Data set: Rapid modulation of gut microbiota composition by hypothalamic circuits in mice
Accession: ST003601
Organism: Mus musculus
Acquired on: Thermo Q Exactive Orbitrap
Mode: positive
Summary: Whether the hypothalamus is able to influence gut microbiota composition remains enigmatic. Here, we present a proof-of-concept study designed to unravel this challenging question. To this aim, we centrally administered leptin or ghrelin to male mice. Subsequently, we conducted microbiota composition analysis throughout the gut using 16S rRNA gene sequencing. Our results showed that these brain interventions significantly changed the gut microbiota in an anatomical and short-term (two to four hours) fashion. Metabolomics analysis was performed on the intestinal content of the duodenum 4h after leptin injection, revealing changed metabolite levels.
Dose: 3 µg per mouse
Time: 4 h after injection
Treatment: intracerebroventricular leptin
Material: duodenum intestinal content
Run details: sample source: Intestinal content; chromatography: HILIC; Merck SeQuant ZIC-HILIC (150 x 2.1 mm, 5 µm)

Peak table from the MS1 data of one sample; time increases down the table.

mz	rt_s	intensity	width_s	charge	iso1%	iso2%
198.1124	102	3.8e5	10	-	-	-
243.1700	102	3.8e5	23	-	-	-
202.1073	102	3.6e5	20	-	-	-
230.1649	102	3.0e5	13	-	-	-
400.2437	102	2.8e5	13	-	-	-
373.2216	102	2.2e5	10	-	-	-
299.1386	102	1.9e5	23	-	-	-
455.2860	102	1.5e5	13	-	-	-
135.1167	102	9.3e4	26	-	-	-
232.1367	102	8.8e4	16	-	-	-
80.0369	102	3.8e4	39	-	-	-
417.2161	105	9.1e5	10	-	-	-
542.3546	105	9.0e5	10	-	-	-
472.2763	105	4.5e5	13	-	-	-
336.1284	105	1.8e5	13	-	-	-
484.3628	105	1.2e5	23	-	-	-
294.2272	105	6.6e4	131	-	-	-
346.1968	108	1.4e6	13	-	-	-
290.1165	108	4.2e5	13	-	-	-
432.2798	108	3.4e5	20	-	-	-
348.1582	108	3.0e5	23	-	-	-
483.3172	108	1.9e5	13	-	-	-
301.1754	108	1.6e5	16	-	-	-
328.1861	108	1.5e5	33	-	-	-
534.2905	111	7.7e5	13	-	-	-
154.0498	111	6.6e5	13	-	-	-
245.1493	111	5.8e5	13	-	-	-
295.0777	111	5.5e5	10	-	-	-
178.0895	111	5.3e5	13	-	-	-
390.2354	111	5.1e5	13	-	-	-
326.2070	111	4.6e5	13	-	-	-
184.0967	111	4.0e5	13	-	-	-
482.3303	111	3.5e5	10	-	-	-
316.1321	111	3.4e5	13	-	-	-
227.1388	111	3.2e5	13	-	-	-
473.2965	111	2.8e5	16	-	-	-
247.1286	111	2.8e5	19	-	-	-
569.3650	111	2.5e5	13	-	-	-
439.2912	111	2.5e5	13	-	-	-
356.2173	111	2.5e5	13	-	-	-
127.0866	111	2.4e5	26	-	-	-
512.3434	111	2.3e5	23	1	23	-
390.1688	111	1.7e5	26	-	-	-
272.1312	111	1.6e5	10	-	-	-
214.1072	111	1.3e5	16	-	-	-
477.2374	111	1.1e5	10	-	-	-
243.1337	111	1.1e5	13	-	-	-
443.2497	111	8.8e4	16	-	-	-
447.2269	111	8.8e4	19	-	-	-
314.1706	111	6.9e4	13	-	-	-
515.2859	111	5.8e4	29	-	-	-
203.1389	111	5.4e4	23	-	-	-
152.0818	111	5.4e4	88	-	-	-
167.0814	111	4.5e4	62	-	-	-
142.1226	111	4.3e4	118	-	-	-
376.2225	115	1.5e6	16	-	-	-
403.2005	115	1.5e6	16	1	20	-
360.1946	115	1.5e6	16	-	-	-
286.1757	115	1.3e6	13	-	-	-
316.1862	115	1.1e6	13	-	-	-
291.1546	115	1.0e6	10	-	-	-
208.0637	115	7.5e5	13	-	-	-
114.0550	115	5.9e5	10	-	-	-
176.0375	115	5.0e5	13	-	-	-
415.2546	115	4.5e5	33	1	22	-
277.1216	115	4.1e5	16	-	-	-
469.3017	115	3.9e5	19	-	-	-
208.0460	115	3.7e5	19	-	-	-
360.2121	115	3.7e5	16	-	-	-
431.2317	115	3.6e5	16	-	-	-
453.3068	115	3.4e5	13	-	-	-
154.0616	115	3.4e5	13	-	-	-
358.1967	115	3.4e5	13	-	-	-
130.0611	115	3.1e5	13	-	-	-
401.2390	115	2.8e5	13	-	-	-
480.3139	115	2.7e5	10	-	-	-
379.1526	115	2.6e5	13	-	-	-
224.0767	115	2.2e5	13	-	-	-
459.2805	115	2.2e5	16	-	-	-
185.0920	115	2.1e5	13	-	-	-
230.1021	115	2.1e5	13	-	-	-
204.0689	115	2.1e5	23	-	-	-
501.2912	115	2.0e5	16	-	-	-
290.1417	115	1.8e5	16	-	-	-
425.2757	115	1.6e5	26	-	-	-
433.2111	115	1.6e5	23	-	-	-
372.2126	115	1.5e5	33	-	-	-
141.1134	115	1.4e5	104	-	-	-
334.1756	115	1.4e5	13	-	-	-
471.2807	115	1.3e5	16	-	-	-
457.2652	115	1.1e5	78	-	-	-
419.1956	115	1.0e5	13	-	-	-
501.3348	115	9.9e4	13	-	-	-
405.1795	115	8.6e4	13	-	-	-
107.0604	115	5.1e4	81	-	-	-
528.3387	118	3.2e5	13	-	-	-
340.2225	118	3.0e5	13	-	-	-
413.2389	118	2.9e5	13	-	-	-
195.1743	118	1.6e5	16	-	-	-
476.3061	118	1.4e5	29	-	-	-
177.1637	118	1.4e5	16	-	-	-
335.1609	118	9.4e4	13	-	-	-
485.2962	118	7.0e4	13	-	-	-
131.1178	118	5.2e4	49	-	-	-
96.0443	118	4.9e4	16	-	-	-
417.2338	121	8.4e5	13	-	-	-
344.2176	121	8.3e5	13	1	18	-
173.1284	121	7.1e5	13	-	-	-
172.0967	121	2.0e5	19	-	-	-
188.0739	121	1.9e5	13	-	-	-
555.3495	121	1.6e5	20	-	-	-
504.2484	121	1.5e5	10	-	-	-
471.2630	121	1.0e5	13	-	-	-
502.2881	121	7.7e4	20	-	-	-
84.0807	124	1.4e6	111	-	-	-
425.2389	124	1.2e6	13	1	24	-
298.0964	124	1.0e6	10	-	-	-
844.6860	124	9.6e5	13	1	56	22
332.1634	124	7.4e5	20	1	15	-
334.1425	124	6.2e5	13	-	-	-
669.4146	124	5.2e5	16	1	42	-
472.2218	124	4.8e5	13	1	23	-
497.3581	124	4.4e5	13	-	-	-
190.1072	124	4.4e5	13	-	-	-
123.0854	124	3.8e5	20	-	-	-
185.1283	124	3.6e5	13	-	-	-
118.0498	124	3.4e5	10	-	-	-
213.1232	124	2.9e5	19	-	-	-
399.2234	124	2.8e5	13	-	-	-
526.2689	124	2.3e5	16	-	-	-
816.6548	124	2.0e5	13	-	-	-
480.3312	124	2.0e5	13	-	-	-
510.3279	124	1.9e5	13	-	-	-
155.1178	124	1.5e5	42	-	-	-
320.1600	124	1.5e5	33	-	-	-
159.1127	124	1.1e5	13	-	-	-
832.6861	124	9.7e4	16	-	-	-
166.1226	124	8.8e4	16	-	-	-
488.2527	124	8.5e4	13	-	-	-
168.1018	124	7.3e4	13	-	-	-
89.0709	124	3.1e4	20	-	-	-
444.2448	128	1.7e6	13	1	20	-
183.1128	128	8.0e5	13	-	-	-
164.0738	128	6.8e5	13	-	-	-
461.2714	128	6.2e5	13	-	-	-
551.2854	128	6.1e5	10	-	-	-
595.3810	128	3.3e5	13	-	-	-
790.6393	128	2.6e5	16	1	63	-
818.6705	128	2.5e5	20	1	49	-
441.2704	128	2.5e5	13	-	-	-
342.2019	128	2.0e5	16	-	-	-
136.1120	128	5.3e4	146	-	-	-
516.2822	128	5.1e4	49	-	-	-
257.1492	128	3.8e4	26	-	-	-
291.1005	131	1.7e6	13	-	-	-
408.2927	131	1.3e6	13	-	-	-
884.5428	131	5.9e5	13	1	60	24
83.0579	131	4.1e5	52	-	-	-
762.6082	131	2.9e5	13	1	48	-
389.1847	131	2.6e5	16	-	-	-
83.0405	131	2.1e5	36	-	-	-
364.1862	131	2.1e5	20	-	-	-
402.1689	131	1.9e5	10	-	-	-
139.1117	131	1.6e5	16	-	-	-
169.0971	131	1.0e5	26	-	-	-
81.0422	131	1.0e5	39	-	-	-
494.2931	131	1.0e5	13	-	-	-
158.0811	131	6.3e4	16	-	-	-
75.0998	131	4.4e4	95	-	-	-
542.3180	131	4.3e4	16	-	-	-
526.3233	134	7.1e5	13	1	34	-
597.3061	134	5.8e5	20	1	26	-
278.2111	134	4.5e5	13	-	-	-
447.2597	134	2.9e5	13	-	-	-
348.1915	134	2.8e5	20	-	-	-
288.1552	134	1.1e5	23	-	-	-
419.2285	134	6.8e4	20	-	-	-
613.3368	134	5.3e4	13	-	-	-
320.1270	137	4.9e5	10	-	-	-
332.1811	137	3.7e5	20	1	15	-
361.1966	137	3.1e5	16	-	-	-
141.1022	137	2.8e5	36	-	-	-
250.0933	137	2.5e5	20	-	-	-
246.0970	137	1.6e5	16	-	-	-
433.2441	137	1.5e5	23	-	-	-
264.1076	137	1.2e5	20	-	-	-
226.1184	137	1.1e5	42	-	-	-
138.0549	137	7.3e4	33	-	-	-
455.2497	137	6.7e4	13	-	-	-
148.0967	137	5.7e4	81	-	-	-
181.1335	137	3.6e4	20	-	-	-
357.2127	141	1.5e6	23	1	17	-
100.0756	141	1.4e6	78	-	-	-
496.3119	141	1.0e6	16	1	26	-
217.1182	141	8.8e5	13	-	-	-
435.1904	141	6.4e5	10	-	-	-
838.5566	141	3.1e5	16	1	38	19
329.1526	141	2.7e5	16	-	-	-
261.1442	141	2.6e5	13	-	-	-
277.0849	141	2.4e5	10	-	-	-
443.2317	141	2.2e5	16	-	-	-
394.1967	141	1.2e5	20	-	-	-
126.0913	141	1.1e5	20	-	-	-
477.2368	141	1.0e5	16	-	-	-
489.2362	141	6.5e4	23	-	-	-
269.1493	141	5.9e4	33	-	-	-
134.0811	141	5.8e4	85	-	-	-
500.2530	141	4.7e4	16	-	-	-
73.0841	141	4.0e4	46	-	-	-
167.0895	141	3.5e4	29	-	-	-
248.1139	144	1.3e6	13	-	-	-
427.2547	144	1.1e6	13	1	21	-
836.5426	144	6.9e5	16	1	49	-
445.2652	144	6.3e5	13	1	20	-
258.1445	144	4.8e5	16	-	-	-
358.1969	144	4.2e5	16	-	-	-
340.2302	144	4.2e5	10	-	-	-
650.3893	144	3.2e5	13	1	42	-
484.2762	144	2.7e5	10	-	-	-
162.0760	144	2.5e5	13	-	-	-
360.2121	144	2.1e5	13	-	-	-
392.1913	144	1.3e5	16	-	-	-
514.3225	144	1.3e5	33	-	-	-
463.2214	144	1.1e5	23	-	-	-
812.5427	144	1.0e5	13	-	-	-
176.0916	144	8.5e4	20	-	-	-
374.1628	144	8.0e4	10	-	-	-
337.2728	144	7.4e4	26	-	-	-
385.2720	144	4.8e4	20	-	-	-
359.1919	147	1.1e6	13	1	16	-
180.0879	147	8.2e5	13	-	-	-
486.2918	147	3.7e5	13	-	-	-
376.2185	147	2.8e5	13	-	-	-
374.1914	147	1.1e5	13	-	-	-
450.2690	147	1.1e5	29	-	-	-
480.2775	147	9.6e4	29	-	-	-
264.1434	147	7.4e4	13	-	-	-
178.1225	147	7.4e4	29	-	-	-
402.2231	147	6.6e4	16	-	-	-
123.0997	147	3.6e4	68	-	-	-
123.0854	150	8.5e5	10	1	5	-
388.1530	150	5.4e5	20	1	16	-
161.0920	150	3.2e5	16	-	-	-
185.0919	150	3.1e5	16	-	-	-
87.0634	150	3.0e5	23	-	-	-
362.1375	150	2.6e5	20	-	-	-
83.0397	150	2.0e5	33	-	-	-
223.1690	150	1.7e5	13	-	-	-
287.1598	150	1.7e5	16	-	-	-
304.1321	150	1.6e5	13	-	-	-
383.2285	150	1.2e5	26	-	-	-
301.1212	150	1.1e5	13	-	-	-
182.9851	150	8.4e4	81	-	-	-
182.0811	150	5.9e4	13	-	-	-
86.0235	150	4.9e4	95	-	-	-
502.4975	150	4.7e4	88	-	-	-
484.3126	154	1.1e6	16	1	27	-
256.1288	154	9.6e5	13	-	-	-
529.2938	154	6.0e5	16	1	32	-
147.0763	154	4.6e5	10	-	-	-
540.3383	154	2.7e5	20	1	33	-
431.2318	154	2.6e5	29	-	-	-
482.3291	154	2.5e5	20	-	-	-
434.2372	154	2.2e5	13	-	-	-
232.1290	154	1.8e5	16	-	-	-
626.3866	154	1.3e5	13	-	-	-
327.1656	154	1.2e5	13	-	-	-
346.1430	154	1.1e5	13	-	-	-
120.1018	154	3.4e4	36	-	-	-
74.0964	157	1.0e6	85	-	-	-
344.2175	157	9.7e5	10	-	-	-
321.1110	157	8.7e5	13	-	-	-
769.4811	157	8.3e5	13	1	39	-
385.2440	157	7.8e5	13	-	-	-
332.1633	157	7.5e5	13	-	-	-
272.1600	157	7.1e5	16	1	12	-
276.1008	157	6.4e5	10	-	-	-
83.0628	157	6.2e5	65	-	-	-
176.0738	157	6.1e5	13	-	-	-
202.1072	157	6.0e5	13	-	-	-
105.0423	157	5.9e5	13	-	-	-
64.0160	157	5.5e5	13	-	-	-
442.2652	157	5.0e5	16	1	18	-
420.2447	157	4.6e5	13	-	-	-
524.3438	157	4.6e5	13	-	-	-
431.2494	157	4.2e5	13	1	18	-
375.1689	157	3.8e5	16	-	-	-
146.0270	157	3.8e5	13	-	-	-
788.5425	157	3.0e5	16	1	37	-
79.9898	157	2.6e5	13	-	-	-
303.1546	157	2.5e5	13	-	-	-
318.1654	157	2.4e5	13	-	-	-
284.1601	157	2.2e5	16	-	-	-
344.1813	157	2.2e5	13	-	-	-
505.2323	157	2.0e5	13	-	-	-
387.2231	157	1.9e5	13	-	-	-
372.2128	157	1.8e5	19	-	-	-
790.5582	157	1.7e5	16	1	47	28
512.3430	157	1.6e5	10	-	-	-
364.1531	157	1.5e5	16	-	-	-
176.0374	157	1.3e5	13	-	-	-
348.1470	157	1.3e5	13	-	-	-
429.2339	157	1.2e5	36	-	-	-
315.1369	157	1.0e5	23	-	-	-
417.1798	157	9.8e4	16	-	-	-
472.2761	157	8.6e4	29	-	-	-
387.2017	157	5.0e4	19	-	-	-
216.1228	157	4.6e4	23	-	-	-
145.1083	157	4.3e4	78	-	-	-
116.1070	157	4.1e4	75	-	-	-
199.1804	157	3.6e4	49	-	-	-
324.2892	157	3.4e4	29	-	-	-
498.2880	160	1.8e6	16	1	29	-
189.0869	160	1.3e6	13	-	-	-
512.3075	160	1.1e6	13	-	-	-
82.0481	160	7.3e5	138	1	6	-
118.0684	160	5.9e5	13	-	-	-
327.1004	160	4.4e5	23	1	15	-
704.3458	160	3.6e5	13	-	-	-
411.2598	160	3.3e5	13	-	-	-
114.0550	160	2.8e5	13	-	-	-
263.0845	160	2.7e5	10	-	-	-
226.1435	160	2.3e5	16	-	-	-
470.2967	160	2.2e5	32	-	-	-
513.2974	160	1.9e5	23	1	28	-
401.2388	160	1.9e5	19	-	-	-
389.1847	160	1.8e5	13	-	-	-
320.1270	160	1.8e5	16	-	-	-
397.2438	160	1.8e5	16	-	-	-
139.0501	160	1.7e5	13	-	-	-
150.0773	160	1.7e5	19	-	-	-
666.3842	160	1.6e5	16	-	-	-
360.1759	160	1.6e5	13	-	-	-
340.2590	160	1.6e5	16	-	-	-
205.0640	160	1.5e5	13	-	-	-
417.2335	160	1.3e5	32	-	-	-
207.0570	160	1.2e5	13	-	-	-
628.4046	160	1.0e5	13	-	-	-
234.1333	160	9.6e4	16	-	-	-
425.2751	160	7.4e4	16	-	-	-
474.2547	160	6.3e4	19	-	-	-
111.0917	160	5.1e4	85	-	-	-
71.0604	160	4.4e4	55	-	-	-
548.3244	160	3.8e4	13	-	-	-
483.3424	164	1.7e6	13	1	28	-
466.3157	164	9.2e5	13	1	25	-
130.0498	164	7.0e5	10	-	-	-
152.0540	164	2.6e5	13	-	-	-
164.0526	164	2.4e5	26	-	-	-
367.1528	164	2.2e5	16	-	-	-
532.2939	164	1.4e5	13	-	-	-
438.2692	164	9.8e4	16	-	-	-
294.0824	164	7.7e4	13	-	-	-
416.2133	167	1.4e6	13	1	21	-
316.1862	167	5.8e5	16	1	13	-
447.2594	167	5.1e5	13	-	-	-
300.1914	167	4.7e5	23	-	-	-
433.2412	167	4.7e5	19	-	-	-
346.1964	167	2.8e5	23	-	-	-
83.0401	167	2.6e5	29	-	-	-
388.2069	167	1.8e5	23	-	-	-
470.2604	167	7.8e4	13	-	-	-
718.5361	167	5.5e4	23	-	-	-
184.0602	170	1.1e6	13	1	10	-
201.1232	170	9.4e5	13	-	-	-
162.0024	170	6.5e5	10	-	-	-
659.3384	170	4.7e5	13	1	37	-
294.2058	170	4.6e5	13	-	-	-
228.0862	170	4.2e5	13	-	-	-
212.0915	170	4.0e5	19	-	-	-
498.3240	170	3.3e5	13	1	33	-
510.3281	170	3.3e5	26	1	28	-
99.0261	170	3.2e5	13	-	-	-
627.3678	170	2.9e5	16	1	39	-
350.1703	170	2.6e5	13	-	-	-
403.1998	170	2.4e5	13	-	-	-
189.1233	170	2.3e5	16	-	-	-
175.1072	170	2.3e5	16	1	18	-
518.2815	170	2.1e5	10	-	-	-
415.2178	170	1.7e5	13	-	-	-
199.1075	170	1.6e5	13	-	-	-
502.2691	170	1.4e5	16	-	-	-
577.2649	170	1.4e5	10	-	-	-
430.2291	170	1.2e5	19	-	-	-
157.0970	170	1.1e5	39	-	-	-
85.0671	170	9.7e4	75	-	-	-
461.2597	170	8.7e4	32	-	-	-
171.0761	170	8.7e4	19	-	-	-
599.3389	170	8.2e4	19	-	-	-
106.0525	170	8.1e4	39	-	-	-
82.0526	170	7.8e4	251	-	-	-
243.1336	170	7.6e4	33	-	-	-
203.1388	170	5.9e4	46	-	-	-
115.0632	170	5.5e4	221	-	-	-
81.0252	170	5.2e4	75	-	-	-
380.1920	170	5.0e4	16	-	-	-
502.2857	170	3.3e4	26	-	-	-
325.2115	173	1.4e6	13	1	22	-
482.2938	173	1.2e6	19	1	28	-
290.1163	173	1.0e6	13	-	-	-
